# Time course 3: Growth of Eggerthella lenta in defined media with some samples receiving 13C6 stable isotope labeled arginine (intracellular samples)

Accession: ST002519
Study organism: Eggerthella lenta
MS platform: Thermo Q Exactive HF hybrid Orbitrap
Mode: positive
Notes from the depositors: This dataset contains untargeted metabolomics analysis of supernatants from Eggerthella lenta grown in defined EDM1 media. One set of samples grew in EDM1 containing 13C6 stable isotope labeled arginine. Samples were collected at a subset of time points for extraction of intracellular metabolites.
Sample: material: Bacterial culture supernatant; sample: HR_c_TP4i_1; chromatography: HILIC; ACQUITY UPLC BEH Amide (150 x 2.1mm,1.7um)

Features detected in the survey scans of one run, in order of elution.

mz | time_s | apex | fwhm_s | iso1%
620.256 | 525 | 8.3e4 | 6 | -
114.074 | 525 | 7.1e4 | 5 | -
196.187 | 525 | 6.7e4 | 6 | -
383.214 | 525 | 6.2e4 | 6 | -
178.036 | 525 | 4.3e4 | 6 | -
138.114 | 526 | 5.6e5 | 4 | -
119.072 | 526 | 5.4e5 | 4 | -
60.045 | 526 | 3.9e5 | 8 | -
214.109 | 526 | 3.7e5 | 4 | -
117.084 | 526 | 3.6e5 | 5 | -
166.094 | 526 | 3.0e5 | 4 | -
135.114 | 526 | 2.9e5 | 4 | -
214.067 | 526 | 2.7e5 | 5 | -
113.071 | 526 | 2.0e5 | 6 | -
163.090 | 526 | 2.0e5 | 4 | -
361.232 | 526 | 2.0e5 | 4 | -
147.086 | 526 | 1.7e5 | 3 | -
90.074 | 526 | 9.7e4 | 5 | -
90.808 | 526 | 9.6e4 | 4 | -
170.096 | 526 | 9.2e4 | 56 | -
185.114 | 526 | 7.3e4 | 3 | -
192.102 | 526 | 5.8e4 | 20 | -
103.077 | 526 | 5.5e4 | 5 | -
136.022 | 526 | 5.0e4 | 41 | -
76.031 | 526 | 4.3e4 | 5 | -
157.020 | 526 | 3.9e4 | 4 | -
133.097 | 527 | 8.3e4 | 10 | -
181.433 | 527 | 7.0e4 | 4 | -
90.810 | 527 | 6.6e4 | 5 | -
182.817 | 527 | 6.4e4 | 5 | -
597.270 | 527 | 6.1e4 | 5 | -
166.097 | 527 | 4.9e4 | 8 | -
195.123 | 527 | 4.9e4 | 20 | -
172.133 | 527 | 4.6e4 | 21 | -
214.060 | 527 | 1.3e5 | 8 | -
182.108 | 528 | 1.9e5 | 5 | -
198.196 | 528 | 7.3e4 | 12 | -
214.126 | 528 | 7.1e4 | 8 | -
196.152 | 528 | 6.4e4 | 8 | -
119.100 | 528 | 5.7e4 | 9 | -
215.151 | 528 | 4.0e4 | 36 | -
384.218 | 528 | 5.0e5 | 6 | -
379.201 | 528 | 2.2e5 | 6 | -
417.158 | 528 | 2.1e5 | 7 | -
219.076 | 528 | 1.2e5 | 5 | -
236.043 | 528 | 7.1e4 | 5 | -
239.126 | 528 | 4.6e4 | 3 | -
198.085 | 529 | 4.5e5 | 9 | -
70.065 | 529 | 2.6e5 | 12 | -
88.076 | 529 | 1.8e5 | 8 | -
199.088 | 529 | 1.7e5 | 8 | -
124.087 | 529 | 1.4e5 | 62 | -
106.050 | 529 | 1.3e5 | 4 | -
205.102 | 529 | 1.0e5 | 4 | -
215.175 | 529 | 9.5e4 | 3 | -
416.153 | 529 | 7.6e4 | 7 | -
222.077 | 529 | 7.5e4 | 7 | -
182.190 | 529 | 4.6e4 | 36 | -
343.212 | 529 | 4.3e4 | 59 | -
175.119 | 530 | 1.7e5 | 6 | -
214.972 | 530 | 1.4e5 | 4 | -
439.141 | 530 | 9.4e4 | 4 | -
407.203 | 530 | 9.3e4 | 4 | -
214.050 | 530 | 5.0e4 | 5 | -
202.099 | 530 | 4.8e4 | 6 | -
277.069 | 530 | 1.7e5 | 6 | -
214.977 | 530 | 1.0e5 | 9 | -
334.020 | 530 | 4.6e4 | 6 | -
157.097 | 530 | 4.5e4 | 34 | -
87.092 | 531 | 4.3e5 | 4 | -
75.100 | 531 | 2.4e5 | 9 | -
73.076 | 531 | 7.9e4 | 34 | -
84.044 | 531 | 7.2e4 | 6 | -
208.156 | 531 | 6.2e4 | 3 | -
88.076 | 531 | 1.7e5 | 7 | -
226.087 | 532 | 2.2e5 | 7 | -
304.030 | 532 | 9.5e4 | 7 | -
356.002 | 532 | 5.3e4 | 7 | -
214.064 | 533 | 1.2e5 | 9 | -
214.056 | 533 | 9.8e4 | 8 | -
132.104 | 533 | 6.5e4 | 5 | -
196.220 | 533 | 6.6e4 | 33 | -
214.040 | 533 | 6.1e4 | 10 | -
165.064 | 533 | 3.9e4 | 4 | -
214.029 | 535 | 1.7e5 | 4 | -
203.150 | 535 | 1.1e5 | 3 | -
210.174 | 535 | 1.0e5 | 4 | -
213.207 | 535 | 8.4e4 | 4 | -
200.074 | 535 | 6.4e4 | 21 | -
214.043 | 535 | 4.4e4 | 5 | -
87.092 | 536 | 4.1e5 | 6 | -
198.177 | 536 | 2.6e5 | 25 | -
70.065 | 536 | 1.8e5 | 5 | -
313.144 | 536 | 6.2e4 | 37 | -
214.046 | 536 | 5.8e4 | 9 | -
196.166 | 537 | 3.7e5 | 6 | 23
494.812 | 537 | 1.8e5 | 3 | -
231.111 | 537 | 1.4e5 | 6 | -
216.081 | 537 | 1.1e5 | 8 | -
228.105 | 537 | 7.0e4 | 103 | -
140.962 | 537 | 4.8e4 | 25 | -
183.989 | 537 | 4.0e4 | 30 | -
214.070 | 538 | 4.0e5 | 4 | -
64.016 | 538 | 6.8e4 | 9 | -
103.123 | 538 | 3.4e5 | 3 | -
196.161 | 538 | 2.4e5 | 34 | -
197.168 | 538 | 1.0e5 | 11 | -
215.081 | 538 | 9.5e4 | 6 | -
196.153 | 538 | 7.5e4 | 23 | -
91.113 | 539 | 2.9e5 | 4 | -
108.140 | 539 | 1.3e5 | 4 | -
158.019 | 540 | 5.2e4 | 16 | -
87.092 | 540 | 3.7e5 | 4 | -
70.065 | 540 | 1.8e5 | 5 | -
113.964 | 540 | 9.2e4 | 29 | -
213.207 | 540 | 8.7e4 | 4 | -
215.035 | 540 | 4.6e4 | 27 | -
287.889 | 540 | 4.4e4 | 18 | -
72.081 | 541 | 6.4e5 | 6 | -
75.100 | 541 | 1.9e5 | 4 | -
92.037 | 541 | 1.6e5 | 22 | -
106.050 | 541 | 7.6e4 | 7 | -
196.120 | 541 | 6.5e4 | 12 | -
303.884 | 541 | 4.1e4 | 10 | -
86.097 | 542 | 6.0e5 | 3 | -
60.045 | 543 | 4.4e5 | 4 | -
64.016 | 543 | 8.6e4 | 13 | -
214.119 | 543 | 8.4e4 | 4 | -
138.995 | 543 | 6.0e4 | 45 | -
325.044 | 543 | 4.6e4 | 5 | -
90.055 | 543 | 4.7e5 | 5 | -
222.166 | 543 | 1.7e5 | 4 | -
117.102 | 543 | 9.2e4 | 44 | -
186.981 | 543 | 7.4e4 | 30 | -
231.130 | 543 | 7.4e4 | 7 | -
196.187 | 543 | 6.1e4 | 6 | -
90.977 | 543 | 6.0e4 | 19 | -
139.963 | 543 | 5.1e4 | 29 | -
214.067 | 544 | 3.1e5 | 5 | -
214.057 | 544 | 8.9e4 | 17 | -
159.026 | 544 | 5.0e4 | 11 | -
209.946 | 544 | 4.3e4 | 7 | -
60.045 | 545 | 3.6e5 | 7 | -
100.112 | 545 | 1.5e5 | 29 | -
207.154 | 545 | 1.2e5 | 4 | -
215.105 | 545 | 1.2e5 | 17 | -
196.156 | 545 | 1.0e5 | 26 | -
198.196 | 545 | 6.5e4 | 12 | -
107.967 | 545 | 5.6e4 | 16 | -
215.077 | 545 | 4.8e4 | 7 | -
180.990 | 545 | 3.9e4 | 32 | -
196.180 | 545 | 1.9e5 | 13 | -
164.930 | 545 | 6.8e4 | 19 | -
198.195 | 545 | 6.3e4 | 11 | -
157.084 | 546 | 6.6e4 | 21 | -
285.225 | 546 | 6.3e4 | 3 | -
90.055 | 546 | 4.5e5 | 3 | 5
95.049 | 546 | 3.3e5 | 34 | 8
88.076 | 546 | 1.9e5 | 13 | -
304.894 | 546 | 4.3e4 | 17 | -
89.071 | 546 | 3.9e4 | 30 | -
192.134 | 547 | 9.1e4 | 3 | -
196.183 | 547 | 8.8e4 | 33 | -
78.042 | 547 | 5.6e4 | 7 | -
195.123 | 547 | 4.3e4 | 25 | -
374.045 | 548 | 2.2e5 | 4 | 32
396.028 | 548 | 4.6e4 | 3 | -
405.983 | 548 | 4.1e4 | 3 | -
188.140 | 549 | 1.2e5 | 3 | -
189.135 | 549 | 1.1e5 | 4 | -
196.117 | 549 | 5.0e4 | 11 | -
215.104 | 549 | 1.1e5 | 12 | -
74.098 | 549 | 8.8e4 | 19 | -
214.051 | 549 | 7.0e4 | 8 | -
197.168 | 550 | 8.8e4 | 5 | -
199.975 | 550 | 5.6e4 | 19 | -
90.055 | 550 | 4.6e5 | 5 | -
142.004 | 550 | 2.1e5 | 110 | -
105.045 | 550 | 2.0e5 | 13 | -
150.058 | 550 | 1.7e5 | 46 | -
214.119 | 550 | 1.0e5 | 4 | -
214.123 | 550 | 7.5e4 | 8 | -
172.153 | 550 | 7.0e4 | 48 | -
200.074 | 550 | 5.9e4 | 6 | -
214.204 | 550 | 5.3e4 | 21 | -
158.019 | 550 | 5.2e4 | 8 | -
261.918 | 550 | 4.7e4 | 7 | -
142.948 | 551 | 2.6e5 | 5 | -
198.177 | 551 | 2.5e5 | 26 | -
70.065 | 551 | 2.1e5 | 7 | -
220.165 | 551 | 1.1e5 | 3 | -
234.956 | 551 | 8.5e4 | 13 | -
140.996 | 551 | 8.0e4 | 25 | -
89.107 | 551 | 7.4e4 | 3 | -
220.891 | 551 | 6.9e4 | 18 | -
91.054 | 551 | 5.9e4 | 22 | -
87.092 | 552 | 4.2e5 | 21 | -
214.030 | 552 | 2.9e5 | 10 | -
291.907 | 552 | 2.1e5 | 6 | -
228.197 | 552 | 1.6e5 | 37 | -
